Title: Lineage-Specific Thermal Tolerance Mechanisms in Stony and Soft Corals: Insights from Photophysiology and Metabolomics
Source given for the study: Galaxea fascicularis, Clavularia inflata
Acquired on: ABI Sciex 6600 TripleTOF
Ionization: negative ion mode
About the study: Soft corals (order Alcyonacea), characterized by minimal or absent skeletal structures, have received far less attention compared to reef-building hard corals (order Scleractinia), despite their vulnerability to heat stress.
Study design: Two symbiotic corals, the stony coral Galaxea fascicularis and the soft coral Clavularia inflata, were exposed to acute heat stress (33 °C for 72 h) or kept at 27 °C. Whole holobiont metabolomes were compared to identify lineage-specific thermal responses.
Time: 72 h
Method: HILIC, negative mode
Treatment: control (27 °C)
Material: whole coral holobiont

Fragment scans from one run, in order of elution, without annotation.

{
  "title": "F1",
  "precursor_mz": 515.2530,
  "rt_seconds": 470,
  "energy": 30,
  "mz": [59.0156,61.9880,126.0215,127.0535,128.0344,238.0806,239.0670,255.1053,306.1138,324.1163,350.0988,368.1026,368.1176,383.1240,383.1702,384.1891,386.1201,391.1532,396.8257,414.8760,435.1539,453.2341,479.1427,497.1187,497.1533,515.2565],
  "I": [1,1,3,2,100,2,81,4,3,1,3,3,2,2,3,2,6,5,2,2,2,2,7,2,21,30]
}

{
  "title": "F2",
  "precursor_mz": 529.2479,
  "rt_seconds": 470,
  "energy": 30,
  "mz": [141.0202,173.1070,180.0793,224.0600,258.1157,512.2139,529.2486],
  "I": [4,2,5,7,12,3,100]
}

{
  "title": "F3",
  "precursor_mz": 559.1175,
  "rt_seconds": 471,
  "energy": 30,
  "mz": [128.0367,279.0443,386.0962,390.1103,398.9166,430.0856,541.1207,541.1555,559.1214],
  "I": [1,1,2,1,1,6,7,3,100]
}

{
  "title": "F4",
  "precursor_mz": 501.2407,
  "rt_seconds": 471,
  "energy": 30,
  "mz": [126.0216,255.1094,272.1329,352.1234,501.2445],
  "I": [3,6,10,11,100]
}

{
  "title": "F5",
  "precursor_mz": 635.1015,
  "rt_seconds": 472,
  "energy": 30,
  "mz": [179.0578,515.1677,537.1402,537.1646,557.0913,575.0688,575.1082,617.1040,635.0978],
  "I": [27,38,8,8,8,59,79,37,100]
}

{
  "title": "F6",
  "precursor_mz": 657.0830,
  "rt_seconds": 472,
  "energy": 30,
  "mz": [559.1190,575.1055,597.0650],
  "I": [45,32,100]
}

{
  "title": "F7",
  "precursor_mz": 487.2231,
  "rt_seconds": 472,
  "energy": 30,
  "mz": [126.0195,131.0876,487.2241],
  "I": [20,31,100]
}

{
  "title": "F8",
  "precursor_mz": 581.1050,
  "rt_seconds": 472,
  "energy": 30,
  "mz": [141.0099,430.0714,581.1029],
  "I": [14,10,100]
}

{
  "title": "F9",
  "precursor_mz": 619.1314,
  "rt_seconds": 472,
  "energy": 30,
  "mz": [559.1082,559.1309,619.1340],
  "I": [100,44,82]
}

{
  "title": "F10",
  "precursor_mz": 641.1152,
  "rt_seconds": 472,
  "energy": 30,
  "mz": [559.0970,559.1266,581.1077,641.1236],
  "I": [92,40,100,25]
}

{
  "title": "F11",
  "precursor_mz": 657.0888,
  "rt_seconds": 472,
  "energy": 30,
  "mz": [559.1280,597.0726,597.1035,657.0868],
  "I": [36,100,33,52]
}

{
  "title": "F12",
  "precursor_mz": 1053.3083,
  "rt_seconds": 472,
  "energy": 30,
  "mz": [515.1501,1053.3197],
  "I": [100,24]
}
